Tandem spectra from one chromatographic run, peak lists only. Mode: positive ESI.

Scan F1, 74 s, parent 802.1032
strong (>30%): 181.081
medium (5-30%): 182.084 183.098
weak (<5%): 179.061 184.101 622.041 644.006

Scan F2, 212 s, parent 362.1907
strong (>30%): 120.080 227.056 284.222

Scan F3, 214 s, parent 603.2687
strong (>30%): 227.058 245.069 415.163
medium (5-30%): 263.079 416.166
weak (<5%): 209.048 228.061 246.071 264.082 417.168

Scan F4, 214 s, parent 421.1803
strong (>30%): 233.075
medium (5-30%): 167.070 231.051 234.077 337.161 383.163 384.168
weak (<5%): 215.065 249.088 251.088

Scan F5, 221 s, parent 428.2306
strong (>30%): 428.230
medium (5-30%): 225.146 425.721
weak (<5%): 196.084 225.024 233.067 425.220

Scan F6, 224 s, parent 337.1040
strong (>30%): 105.032 145.015 160.990 179.000 230.068 249.042 267.052
medium (5-30%): 149.058 197.011 207.052

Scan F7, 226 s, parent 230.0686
strong (>30%): 105.032 160.989 179.000
medium (5-30%): 77.037 106.035 145.017 147.982 149.059 161.995 197.012

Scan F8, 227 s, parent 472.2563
strong (>30%): 263.125 472.258
medium (5-30%): 233.072 277.100 469.245
weak (<5%): 265.133

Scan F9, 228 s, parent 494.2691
strong (>30%): 494.270
weak (<5%): 133.084 144.074 233.074 283.085 347.155 491.264 491.757

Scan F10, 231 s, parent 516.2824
strong (>30%): 516.283
weak (<5%): 89.058 120.078 305.131

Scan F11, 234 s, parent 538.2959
strong (>30%): 538.296
medium (5-30%): 333.060 355.043
weak (<5%): 233.075 349.022 369.209 477.243 536.289

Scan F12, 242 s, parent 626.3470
strong (>30%): 623.031
medium (5-30%): 541.008 624.033 626.348
weak (<5%): 477.989 478.991 528.329 540.007 542.014 622.037

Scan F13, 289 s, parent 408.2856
strong (>30%): 114.065 295.225
medium (5-30%): 115.067 277.214 296.227 408.285
weak (<5%): 137.044 179.144 278.216 406.230

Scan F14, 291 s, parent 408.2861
strong (>30%): 114.065 295.226
medium (5-30%): 179.144 277.216 296.233
weak (<5%): 151.112 163.116 165.127 224.172 406.273

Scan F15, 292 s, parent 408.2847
strong (>30%): 114.065 295.225
medium (5-30%): 179.142 277.213 296.227 408.285
weak (<5%): 133.100 137.043 193.162 249.220

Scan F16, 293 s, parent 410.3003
strong (>30%): 114.064
medium (5-30%): 228.192 295.226 324.198 410.299
weak (<5%): 115.067 210.130 211.061 277.219 392.291

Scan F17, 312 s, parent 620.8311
strong (>30%): 477.990 540.006
medium (5-30%): 331.951 393.969 413.977 415.971 455.986 475.992 541.009 558.016

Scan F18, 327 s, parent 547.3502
strong (>30%): 97.101 125.095 171.101 227.126 359.245 369.227 387.233 489.241 545.317 545.358

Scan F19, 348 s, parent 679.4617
strong (>30%): 679.459
medium (5-30%): 365.135 677.397 677.443
weak (<5%): 184.068 337.112 641.328

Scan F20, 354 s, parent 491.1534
strong (>30%): 105.032 149.058 334.095 475.106
medium (5-30%): 160.989 178.999 184.072 249.042 371.079 476.110

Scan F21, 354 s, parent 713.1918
strong (>30%): 337.104 361.230 399.075
medium (5-30%): 149.057 338.108 339.247 355.215 362.236 371.078 373.225

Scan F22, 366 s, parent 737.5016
strong (>30%): 737.502
medium (5-30%): 735.491

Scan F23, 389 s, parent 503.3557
strong (>30%): 441.322 503.355
medium (5-30%): 371.160 440.148 442.322 501.326
weak (<5%): 385.187 399.134

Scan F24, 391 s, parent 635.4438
strong (>30%): 319.194 337.205 355.216 573.399 635.437
medium (5-30%): 320.196 338.209 339.156 365.134 574.404

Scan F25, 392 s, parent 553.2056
strong (>30%): 553.207
medium (5-30%): 149.057 333.095
weak (<5%): 233.084 319.195 333.060 334.093 550.325 551.320 551.360

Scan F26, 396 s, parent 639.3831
strong (>30%): 639.379
medium (5-30%): 637.371 637.706
weak (<5%): 89.059 133.085 177.112 319.195 320.198 343.223 636.438

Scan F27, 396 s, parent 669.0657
strong (>30%): 669.064
medium (5-30%): 371.163
weak (<5%): 327.254 365.137 366.140 625.034 666.419 666.730 667.058 667.400

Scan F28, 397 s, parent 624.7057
strong (>30%): 622.033
medium (5-30%): 540.010 623.036 624.702
weak (<5%): 393.974 455.990 475.996 477.993 558.021

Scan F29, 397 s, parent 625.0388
strong (>30%): 622.033
medium (5-30%): 540.010 623.036 625.038
weak (<5%): 393.973 455.989 475.999 477.991 558.021

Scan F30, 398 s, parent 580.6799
strong (>30%): 580.676
medium (5-30%): 133.085 578.367 578.669 579.005
weak (<5%): 89.059 121.065 177.112 451.229 578.871

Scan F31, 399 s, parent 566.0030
strong (>30%): 566.001
medium (5-30%): 563.995 564.328
weak (<5%): 89.059 121.064 133.086 144.077 247.206 407.207 451.230

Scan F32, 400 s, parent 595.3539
strong (>30%): 595.355
medium (5-30%): 593.349 593.682
weak (<5%): 89.058 133.085 247.207 407.211 551.659 551.995 592.416

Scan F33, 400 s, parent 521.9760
strong (>30%): 521.974
medium (5-30%): 519.969 520.305
weak (<5%): 89.059 121.064 133.085 177.113 277.096 407.205 419.227

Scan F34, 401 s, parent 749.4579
strong (>30%): 749.456
weak (<5%): 89.060 121.065 133.085 144.077 177.112 247.206 291.234 746.446 746.947

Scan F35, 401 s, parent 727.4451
strong (>30%): 727.442
weak (<5%): 89.059 121.064 133.085 177.112 247.207 291.233 724.433 724.934

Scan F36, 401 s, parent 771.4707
strong (>30%): 771.469
weak (<5%): 89.057 102.067 133.086 247.207 291.235 705.430 705.935 768.455 768.956

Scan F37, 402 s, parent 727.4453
strong (>30%): 727.444
weak (<5%): 89.060 121.065 133.086 144.078 177.113 247.206 291.231 724.437 724.937

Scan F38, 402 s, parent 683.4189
strong (>30%): 683.417
weak (<5%): 89.059 121.065 133.086 177.113 247.207 291.233 640.363 680.407 680.908

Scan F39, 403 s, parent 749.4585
strong (>30%): 749.458
weak (<5%): 133.086 177.112 247.208 683.414 683.926 684.418 705.429 746.448 747.456

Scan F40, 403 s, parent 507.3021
strong (>30%): 507.302
medium (5-30%): 131.053 133.087 149.061 185.082 199.094 233.071 319.200 495.258 505.294

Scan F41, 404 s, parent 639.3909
strong (>30%): 639.390
weak (<5%): 89.059 121.064 133.086 177.112 247.207 343.225 596.336 636.382 636.878

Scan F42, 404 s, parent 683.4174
strong (>30%): 683.417
weak (<5%): 89.059 121.063 133.086 177.112 247.209 291.233 617.379 680.411 680.907

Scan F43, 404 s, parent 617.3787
strong (>30%): 617.376
weak (<5%): 89.060 121.064 133.086 247.207 477.995 540.011 558.024 614.366 614.871

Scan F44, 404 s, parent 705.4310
strong (>30%): 705.429
weak (<5%): 89.059 124.081 133.086 365.139 366.143 639.402 639.896 702.409 703.426

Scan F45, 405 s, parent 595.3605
strong (>30%): 595.360
weak (<5%): 89.059 121.064 133.085 247.206 552.304 592.353 592.853 593.355

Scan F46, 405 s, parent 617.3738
strong (>30%): 617.373
medium (5-30%): 540.009
weak (<5%): 133.085 337.109 393.974 475.995 477.991 558.022 614.362 614.866

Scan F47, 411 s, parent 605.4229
strong (>30%): 605.423

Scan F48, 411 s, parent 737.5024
strong (>30%): 737.502
medium (5-30%): 734.440 734.946 735.441
weak (<5%): 89.061 379.149 644.002 735.946

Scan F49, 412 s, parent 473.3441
strong (>30%): 473.344
weak (<5%): 133.084

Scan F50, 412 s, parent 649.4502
strong (>30%): 649.450
weak (<5%): 646.391 646.886 647.396 647.882

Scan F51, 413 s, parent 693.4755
strong (>30%): 690.417 693.476
medium (5-30%): 690.918 691.422
weak (<5%): 133.084 177.109 379.148 385.175 690.338 691.923

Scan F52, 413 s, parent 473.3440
strong (>30%): 473.344
weak (<5%): 472.300

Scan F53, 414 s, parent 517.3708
strong (>30%): 517.370
weak (<5%): 516.324 516.823 517.256

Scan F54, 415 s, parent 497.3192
strong (>30%): 497.318
weak (<5%): 89.059 133.085 379.158 397.170 415.182 433.188 494.310 494.810 495.314

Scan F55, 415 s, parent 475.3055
strong (>30%): 473.344 475.304

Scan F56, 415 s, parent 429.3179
strong (>30%): 429.318
weak (<5%): 428.270 428.771

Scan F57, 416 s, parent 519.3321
strong (>30%): 517.370 519.332
weak (<5%): 516.323

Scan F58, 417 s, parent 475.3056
strong (>30%): 473.344 475.305
medium (5-30%): 472.299
weak (<5%): 89.058

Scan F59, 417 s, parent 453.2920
strong (>30%): 453.292
medium (5-30%): 450.282 450.784
weak (<5%): 89.058 133.085 161.067 335.188 385.175 428.268 451.287

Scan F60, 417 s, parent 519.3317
strong (>30%): 517.371 519.331
weak (<5%): 133.085 395.132 516.320 516.829

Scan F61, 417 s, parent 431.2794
strong (>30%): 429.318 431.278
weak (<5%): 89.058 428.268 428.770

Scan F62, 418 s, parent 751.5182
strong (>30%): 751.518

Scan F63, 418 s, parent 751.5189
strong (>30%): 751.519

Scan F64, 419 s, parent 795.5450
strong (>30%): 795.545

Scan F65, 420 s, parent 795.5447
strong (>30%): 795.545

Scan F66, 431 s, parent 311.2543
strong (>30%): 311.254
medium (5-30%): 105.032 149.057
weak (<5%): 84.958

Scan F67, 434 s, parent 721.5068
strong (>30%): 721.508
weak (<5%): 663.465 719.478

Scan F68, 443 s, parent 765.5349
strong (>30%): 765.536
weak (<5%): 311.257

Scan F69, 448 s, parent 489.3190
strong (>30%): 469.330 487.360 489.319
medium (5-30%): 423.326 470.335 487.304
weak (<5%): 177.113 382.317 424.326

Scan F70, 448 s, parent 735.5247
strong (>30%): 735.517
medium (5-30%): 733.507
weak (<5%): 732.487

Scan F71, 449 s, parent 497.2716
strong (>30%): 497.272
medium (5-30%): 285.173 367.136 441.210 442.212
weak (<5%): 169.047 267.162 273.178 367.210 495.343

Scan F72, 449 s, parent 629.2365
strong (>30%): 261.112 629.234
medium (5-30%): 261.083 409.124 410.125 507.191 508.204

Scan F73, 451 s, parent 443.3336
strong (>30%): 443.334
weak (<5%): 441.331

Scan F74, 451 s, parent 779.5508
strong (>30%): 779.549
weak (<5%): 777.541

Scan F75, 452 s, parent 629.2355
strong (>30%): 409.126 629.234
medium (5-30%): 261.105 296.228 410.135 507.207 626.336 627.391

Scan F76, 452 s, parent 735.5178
strong (>30%): 735.523
weak (<5%): 732.508 733.498

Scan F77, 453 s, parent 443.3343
strong (>30%): 443.335
medium (5-30%): 441.328

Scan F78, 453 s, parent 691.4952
strong (>30%): 691.497
weak (<5%): 211.096 689.478

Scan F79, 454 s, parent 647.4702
strong (>30%): 647.470
weak (<5%): 337.106 645.448

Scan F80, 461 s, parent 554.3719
strong (>30%): 554.370
medium (5-30%): 107.085 517.325

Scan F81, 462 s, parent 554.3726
strong (>30%): 554.373
medium (5-30%): 89.059 517.323 551.634

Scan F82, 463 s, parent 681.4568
strong (>30%): 353.263 681.461
medium (5-30%): 354.265 365.132 678.486 679.399 679.458

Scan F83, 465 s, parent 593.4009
strong (>30%): 411.361 593.402
medium (5-30%): 412.363 590.435
weak (<5%): 81.068 590.384

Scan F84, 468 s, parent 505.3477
strong (>30%): 505.350
medium (5-30%): 502.376

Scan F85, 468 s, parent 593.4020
strong (>30%): 593.404
medium (5-30%): 590.428
weak (<5%): 590.882 591.377

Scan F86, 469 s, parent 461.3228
strong (>30%): 461.323
medium (5-30%): 266.200 422.344 458.345 459.352
weak (<5%): 111.117 293.138

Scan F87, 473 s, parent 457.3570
strong (>30%): 457.351

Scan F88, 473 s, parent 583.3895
strong (>30%): 583.392
medium (5-30%): 177.129

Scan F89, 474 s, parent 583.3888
strong (>30%): 583.393

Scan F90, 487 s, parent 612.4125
strong (>30%): 612.414
medium (5-30%): 80.949 283.263 609.342 610.343
weak (<5%): 200.953 315.096

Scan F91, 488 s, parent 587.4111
strong (>30%): 587.413
medium (5-30%): 584.384 584.889 585.378 585.431 585.887

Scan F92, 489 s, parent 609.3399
strong (>30%): 606.391 607.327 609.340
medium (5-30%): 200.953 283.259 606.898 607.402

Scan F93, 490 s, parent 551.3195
strong (>30%): 551.320
medium (5-30%): 449.252 451.269 477.249 495.261 549.307
weak (<5%): 295.191 313.204 478.247 493.251

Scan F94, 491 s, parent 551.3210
strong (>30%): 551.321
medium (5-30%): 449.250 477.250 549.308
weak (<5%): 421.185 450.253 451.260 478.250 495.263

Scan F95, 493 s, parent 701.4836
strong (>30%): 701.486
weak (<5%): 67.516 699.407

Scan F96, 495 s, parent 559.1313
strong (>30%): 559.131
weak (<5%): 184.888 556.432

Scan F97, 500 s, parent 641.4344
strong (>30%): 641.435
weak (<5%): 639.433

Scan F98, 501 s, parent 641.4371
strong (>30%): 641.437
weak (<5%): 639.377 639.456

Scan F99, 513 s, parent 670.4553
strong (>30%): 670.456
weak (<5%): 311.303

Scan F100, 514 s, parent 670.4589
strong (>30%): 670.459
weak (<5%): 667.428

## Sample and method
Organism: Homo sapiens
Mass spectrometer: maXis
Clinical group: pregnant
Material: vaginal swab
Treatment: after probiotic supplement
Method: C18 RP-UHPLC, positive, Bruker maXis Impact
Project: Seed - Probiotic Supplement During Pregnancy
